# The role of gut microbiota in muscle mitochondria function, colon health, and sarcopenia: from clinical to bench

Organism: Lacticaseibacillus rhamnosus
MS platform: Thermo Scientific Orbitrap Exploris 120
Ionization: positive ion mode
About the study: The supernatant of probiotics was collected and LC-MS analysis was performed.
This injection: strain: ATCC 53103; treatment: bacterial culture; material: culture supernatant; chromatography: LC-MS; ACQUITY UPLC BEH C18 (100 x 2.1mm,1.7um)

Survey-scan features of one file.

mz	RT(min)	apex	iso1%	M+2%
736.4	1.23	2.0e7	34	10
980.6	1.23	1.2e7	72	-
487.3	1.27	1.0e8	14	-
445.3	1.27	5.6e7	14	-
487.8	1.27	4.5e7	-	-
237.1	1.27	2.9e7	13	-
445.8	1.27	2.8e7	7	-
199.1	1.27	9.4e6	-	-
136.1	1.28	6.4e7	6	-
780.5	1.33	1.6e7	37	10
956.6	1.33	1.5e7	49	-
872.5	1.33	1.2e7	-	-
219.1	1.37	9.8e6	10	-
114.1	1.38	4.5e7	-	-
104.1	1.38	1.5e7	-	-
824.5	1.42	8.6e6	43	16
137.0	1.44	3.7e7	5	-
227.1	1.45	3.5e7	9	-
114.1	1.46	3.0e8	5	-
268.1	1.50	5.3e8	10	1
509.3	1.50	6.2e7	17	-
509.8	1.50	3.1e7	-	-
467.3	1.50	2.0e7	15	-
467.8	1.50	1.1e7	-	-
1003.1	1.54	8.9e6	34	-
531.3	1.56	6.4e7	17	-
443.3	1.56	3.6e7	13	-
674.8	1.56	3.1e7	10	-
531.8	1.56	3.1e7	-	-
674.4	1.56	2.7e7	33	-
489.3	1.56	2.4e7	17	-
675.1	1.56	1.7e7	-	-
443.8	1.56	1.7e7	-	-
489.8	1.56	1.3e7	6	4
1002.6	1.57	8.6e6	75	-
229.1	1.59	1.2e7	-	-
689.5	1.63	2.6e7	-	-
465.3	1.63	2.5e7	21	-
689.1	1.63	2.4e7	35	-
689.8	1.63	1.7e7	-	-
511.3	1.63	1.5e7	17	-
553.3	1.65	2.7e7	-	-
553.8	1.65	1.6e7	10	-
465.8	1.65	1.2e7	-	-
235.1	1.71	2.0e8	12	1
704.1	1.71	2.4e7	14	-
703.8	1.71	2.2e7	33	5
704.5	1.71	1.6e7	7	-
533.3	1.71	8.5e6	-	-
166.1	1.72	1.2e7	6	-
487.3	1.76	2.6e7	21	-
575.3	1.76	2.2e7	22	-
718.8	1.76	2.1e7	-	-
718.5	1.76	1.9e7	33	-
487.8	1.76	1.3e7	14	-
575.9	1.76	1.2e7	10	-
719.1	1.77	1.3e7	-	-
102.1	1.78	9.6e6	7	-
195.1	1.79	1.2e7	13	-
261.1	1.81	4.3e7	10	4
733.5	1.81	1.5e7	13	-
733.1	1.81	1.3e7	36	5
283.1	1.81	9.1e6	11	5
509.3	1.82	1.8e7	22	-
597.4	1.82	9.7e6	24	-
733.8	1.82	8.9e6	-	-
112.1	1.84	1.2e7	5	-
229.1	1.84	9.3e6	-	-
301.1	1.86	1.9e7	16	-
290.1	1.87	1.4e7	11	-
748.2	1.87	1.1e7	14	-
747.8	1.87	9.6e6	42	5
748.5	1.87	8.6e6	-	-
115.1	1.88	6.6e7	5	-
251.1	1.89	8.7e7	11	1
228.1	1.89	1.2e7	-	-
200.1	1.92	1.2e7	14	-
298.1	1.92	9.0e6	10	-
474.3	1.97	8.8e6	13	-
209.1	1.99	6.3e7	11	-
231.2	2.01	3.0e7	12	-
496.3	2.01	2.0e7	15	-
518.8	2.01	1.9e7	10	9
496.8	2.01	1.0e7	-	-
518.3	2.03	3.8e7	19	-
540.8	2.06	3.1e7	-	-
540.3	2.10	6.4e7	19	1
227.1	2.10	8.9e6	26	-
562.3	2.13	1.1e8	21	-
562.8	2.13	6.2e7	10	-
137.0	2.13	2.2e7	5	-
537.2	2.13	1.8e7	-	-
269.1	2.13	1.2e7	8	7
559.1	2.13	1.2e7	23	-
585.9	2.13	1.0e7	38	-
291.1	2.13	9.6e6	11	-
584.4	2.17	1.9e8	20	-
584.9	2.17	1.0e8	-	-
606.4	2.18	2.4e8	25	-
606.9	2.18	1.5e8	9	-
173.1	2.19	9.9e6	-	-
827.5	2.19	9.4e6	22	-
842.2	2.20	1.4e7	16	-
842.5	2.20	1.0e7	-	-
841.9	2.20	8.9e6	60	-
195.1	2.22	4.9e7	9	-
856.9	2.22	1.3e7	16	-
857.2	2.22	8.8e6	-	-
856.5	2.22	8.1e6	59	-
650.4	2.23	3.2e8	29	-
628.4	2.23	2.7e8	25	-
650.9	2.23	2.0e8	12	-
628.9	2.23	1.7e8	12	-
871.9	2.23	9.8e6	-	-
314.1	2.24	3.0e7	10	5
72.3	2.24	1.4e7	-	-
871.6	2.24	1.2e7	17	-
871.2	2.24	1.2e7	38	-
239.1	2.24	1.0e7	-	-
886.2	2.24	9.4e6	28	-
885.9	2.24	8.7e6	43	-
900.6	2.28	9.2e6	41	-
900.9	2.28	9.1e6	-	-
672.4	2.29	3.8e8	26	-
672.9	2.29	2.6e8	13	-
74.7	2.29	1.7e7	-	-
915.6	2.29	1.5e7	24	-
915.9	2.29	1.1e7	-	-
915.2	2.29	1.0e7	54	-
124.0	2.29	9.4e6	-	-
694.4	2.32	3.3e8	27	-
694.9	2.32	2.2e8	14	-
77.2	2.32	1.5e7	-	-
717.4	2.33	1.0e8	-	-
716.4	2.37	2.9e8	-	-
716.9	2.37	2.0e8	14	-
79.6	2.37	1.4e7	-	-
738.4	2.38	3.2e8	34	-
760.5	2.38	2.6e8	33	4
738.9	2.38	2.2e8	17	2
761.0	2.38	1.9e8	17	-
82.1	2.38	1.4e7	-	-
84.5	2.38	1.2e7	-	-
498.6	2.38	9.9e6	-	-
782.5	2.40	1.6e8	38	4
783.0	2.40	1.2e8	20	-
498.3	2.40	1.4e7	-	-
527.7	2.41	4.1e7	17	-
487.2	2.41	3.8e7	18	-
528.0	2.41	3.1e7	-	-
513.0	2.41	2.5e7	18	-
513.3	2.41	2.0e7	-	-
528.3	2.41	1.5e7	-	-
513.7	2.41	9.5e6	-	-
244.1	2.41	8.5e6	-	-
542.3	2.42	4.5e7	15	-
263.1	2.42	9.8e6	16	-
542.7	2.44	4.0e7	-	-
543.0	2.44	1.9e7	-	-
212.1	2.45	2.1e7	14	-
804.5	2.48	1.3e8	38	-
826.5	2.48	9.9e7	41	6
805.0	2.48	9.4e7	19	-
827.0	2.48	8.3e7	20	-
848.5	2.48	7.3e7	46	-
849.0	2.48	6.3e7	19	-
870.5	2.48	4.3e7	48	-
871.0	2.48	4.3e7	17	-
212.1	2.48	2.9e7	10	-
229.2	2.50	1.3e7	-	-
587.4	2.50	9.3e6	-	-
557.7	2.53	2.3e7	-	-
225.1	2.53	1.9e7	-	-
571.7	2.54	6.4e7	20	-
586.4	2.54	5.8e7	-	-
557.0	2.54	5.6e7	14	-
572.0	2.54	5.4e7	-	-
557.3	2.54	4.6e7	-	-
572.4	2.54	2.8e7	4	-
630.7	2.54	2.4e7	-	-
630.4	2.54	2.3e7	22	-
893.0	2.54	2.3e7	-	-
645.4	2.54	1.7e7	-	-
631.1	2.54	1.2e7	-	-
659.7	2.54	1.2e7	-	-
586.7	2.55	5.3e7	-	-
601.0	2.55	4.3e7	20	-
587.0	2.55	2.7e7	-	-
645.1	2.55	1.3e7	32	-
601.4	2.56	4.1e7	7	-
601.7	2.56	2.1e7	-	-
660.1	2.56	9.2e6	-	-
615.7	2.58	3.0e7	22	-
616.0	2.58	2.9e7	8	-
892.5	2.58	2.6e7	48	-
914.5	2.58	1.6e7	50	-
616.4	2.58	1.6e7	-	-
915.1	2.58	1.3e7	20	-
217.1	2.58	7.9e6	-	-
255.2	2.59	2.4e7	-	-
937.1	2.59	8.6e6	-	-
936.6	2.59	8.1e6	57	-
166.1	2.60	8.4e7	-	-
166.1	2.62	4.8e8	10	-
120.1	2.62	1.1e8	9	-
289.2	2.62	3.9e7	16	-
188.1	2.65	1.3e8	12	-
132.1	2.65	1.0e8	-	-
130.1	2.65	4.5e7	-	-
70.1	2.65	8.2e6	6	-
205.1	2.66	7.7e7	12	-
132.1	2.67	3.9e8	7	-
86.1	2.67	1.3e8	6	-
284.1	2.67	2.5e7	12	3
152.1	2.67	9.1e6	-	-
306.1	2.67	8.2e6	9	9
104.1	2.71	8.8e7	5	-
402.2	2.72	1.0e7	15	-
235.2	2.74	1.5e8	11	1
221.2	2.74	3.9e7	10	-
118.1	2.75	2.9e8	6	-
257.1	2.77	1.1e7	12	-
246.2	2.77	8.1e6	-	-
132.1	2.79	2.3e8	6	-
86.1	2.79	1.1e8	5	-
247.2	2.79	2.0e7	11	20
229.2	2.79	9.5e6	11	8
530.3	2.81	9.6e6	30	5
270.2	2.81	8.9e6	-	-
652.4	2.85	1.9e7	35	7
674.4	2.85	1.5e7	35	7
241.2	2.86	2.0e7	-	-
242.2	2.92	2.0e7	12	-
215.1	2.94	4.8e7	12	-
395.2	2.94	1.0e7	-	-
212.1	2.95	4.3e7	10	1
175.1	2.95	9.9e6	-	-
275.1	2.95	8.4e6	-	-
256.2	2.96	1.8e7	11	-
395.2	2.99	8.9e6	19	-
237.1	3.00	1.3e7	11	-
276.2	3.00	1.2e7	-	-
300.1	3.01	3.3e7	13	-
366.2	3.01	1.5e7	19	3
118.1	3.02	1.4e8	6	-
72.1	3.02	6.1e7	5	1
254.2	3.02	4.9e7	-	-
328.1	3.02	1.8e7	14	-
269.2	3.02	1.7e7	11	-
182.1	3.03	3.1e7	10	-
165.1	3.03	9.4e6	-	-
254.2	3.04	2.3e8	12	-
136.9	3.10	8.6e7	2	15
332.9	3.11	9.8e7	7	28
234.9	3.11	7.6e7	4	21
192.0	3.11	5.3e7	5	15
528.8	3.11	3.4e7	13	-
626.8	3.11	3.1e7	14	-
430.9	3.11	2.1e7	9	-
387.9	3.11	1.7e7	10	25
628.8	3.11	1.5e7	14	19
530.8	3.11	1.5e7	8	18
681.9	3.11	1.3e7	16	-
583.9	3.11	1.2e7	16	-
724.8	3.11	1.1e7	19	-
485.9	3.11	9.4e6	15	-
290.0	3.11	9.1e6	-	-
116.1	3.12	2.3e7	6	-
176.9	3.14	2.2e7	-	-
158.1	3.14	1.5e7	-	-
196.0	3.14	1.4e7	7	-
234.0	3.14	8.0e6	-	-
254.2	3.21	1.8e7	11	-
294.2	3.21	1.0e7	-	-
226.2	3.28	2.5e7	24	-
85.1	3.29	8.7e6	-	-
226.2	3.30	5.3e7	11	-
217.1	3.30	1.4e7	9	-
594.3	3.32	9.8e6	28	9
187.1	3.33	2.4e7	15	-
280.1	3.33	1.2e7	12	2
294.2	3.33	1.1e7	14	4
288.2	3.35	1.1e7	13	-
230.2	3.39	9.3e6	11	3
134.0	3.42	4.5e7	4	-
327.1	3.42	1.2e7	-	-
269.0	3.43	3.0e8	7	2
433.0	3.43	9.4e7	11	2
351.0	3.43	7.2e7	10	-
298.0	3.43	6.2e7	7	-
597.0	3.43	4.7e7	16	4
293.0	3.43	2.5e7	-	-
462.0	3.43	2.5e7	11	-
544.0	3.43	2.2e7	15	3
380.0	3.43	1.6e7	11	-
626.0	3.43	1.6e7	17	3
568.0	3.43	1.2e7	11	-
708.0	3.43	1.2e7	17	-
650.0	3.43	9.8e6	13	-
216.0	3.43	8.8e6	-	-
732.0	3.43	7.9e6	19	-
105.0	3.44	1.1e8	2	-
187.0	3.44	9.3e7	5	-
515.0	3.44	7.2e7	13	3
679.0	3.44	3.2e7	20	5
539.0	3.44	2.2e7	11	2
761.0	3.44	1.9e7	22	7
227.0	3.44	1.8e7	6	-
621.0	3.44	1.8e7	13	-
457.0	3.44	1.7e7	9	-
375.0	3.44	1.7e7	8	-
703.0	3.44	1.6e7	16	-
843.0	3.44	1.4e7	20	5
785.0	3.44	1.3e7	15	3
867.0	3.44	8.0e6	20	-
164.0	3.48	2.7e7	4	-
328.0	3.48	1.4e7	8	-
129.0	3.49	1.3e7	-	-
184.1	3.51	3.1e7	7	-
228.1	3.51	1.6e7	10	-
162.1	3.52	1.1e8	8	-
146.1	3.54	5.5e7	5	-
260.2	3.54	8.3e6	14	-
274.2	3.55	1.4e7	11	-
129.1	3.57	1.0e7	-	-
566.3	3.59	1.0e7	24	-
188.0	3.60	4.7e7	5	4
244.1	3.60	1.0e7	10	12
213.1	3.62	2.0e7	11	-
217.1	3.66	5.2e7	10	2
162.1	3.66	2.2e7	7	-
104.1	3.68	2.9e7	-	-
106.0	3.68	2.0e7	3	-
200.1	3.68	1.4e7	11	3
87.0	3.68	8.9e6	-	-
203.1	3.69	3.2e7	-	-
270.2	3.70	4.5e7	12	-
567.2	3.70	9.2e6	26	7
246.2	3.72	3.7e7	11	-
428.3	3.74	1.3e7	18	-
869.4	3.77	8.3e6	44	12
624.2	3.77	8.1e6	29	-
258.1	3.78	1.4e8	-	-
160.1	3.79	1.7e7	7	-
258.1	3.80	5.2e8	9	1
280.1	3.80	3.8e7	9	-
515.2	3.80	1.5e7	20	3
214.1	3.83	1.8e7	-	-
746.4	3.83	1.2e7	41	12
216.1	3.84	8.9e6	-	-
175.1	3.84	8.1e6	-	-
148.1	3.86	1.8e8	6	1
229.1	3.86	5.3e7	9	-
130.0	3.86	3.2e7	5	-
84.0	3.86	1.0e7	4	-
234.1	3.86	9.3e6	10	-
102.1	3.86	9.2e6	4	-
485.3	3.88	9.2e6	26	-
763.3	3.89	9.8e6	41	14
134.0	3.90	2.5e7	4	-
422.2	3.91	1.0e7	22	4
525.3	3.92	9.4e6	27	-
266.1	4.00	1.7e7	11	-
618.3	4.01	1.7e7	36	7
271.1	4.01	1.0e7	-	-
245.1	4.01	9.9e6	-	-
199.1	4.02	3.1e7	11	-
246.2	4.04	1.2e7	9	-
419.2	4.08	1.0e7	13	-
229.1	4.10	1.6e7	-	-
696.3	4.14	8.1e6	33	8
644.3	4.17	9.9e6	31	7
400.2	4.18	1.8e7	18	-
587.3	4.18	1.2e7	29	7
581.8	4.19	8.6e6	22	-
218.1	4.21	1.7e7	10	-
641.3	4.25	2.2e7	34	7
232.1	4.25	8.0e6	10	-
476.2	4.26	1.1e7	18	4
644.3	4.26	8.8e6	34	11
625.3	4.26	8.4e6	35	7
526.3	4.28	9.6e6	25	5
277.1	4.29	8.1e6	12	-
372.2	4.30	2.5e7	18	-
751.4	4.32	1.2e7	39	9
597.3	4.35	1.6e7	30	6
432.2	4.35	1.3e7	17	6
781.9	4.35	8.7e6	38	-
299.2	4.36	9.5e6	4	-
215.0	4.37	8.1e6	-	-
577.8	4.39	2.4e7	23	-
578.3	4.39	1.4e7	13	-
341.7	4.41	1.7e7	7	-
337.2	4.46	1.7e7	13	-
631.3	4.46	1.4e7	23	-
639.3	4.46	1.0e7	27	-
631.8	4.46	8.8e6	13	-
553.3	4.50	5.3e7	19	2
553.8	4.50	3.2e7	9	-
390.2	4.51	1.2e7	-	-
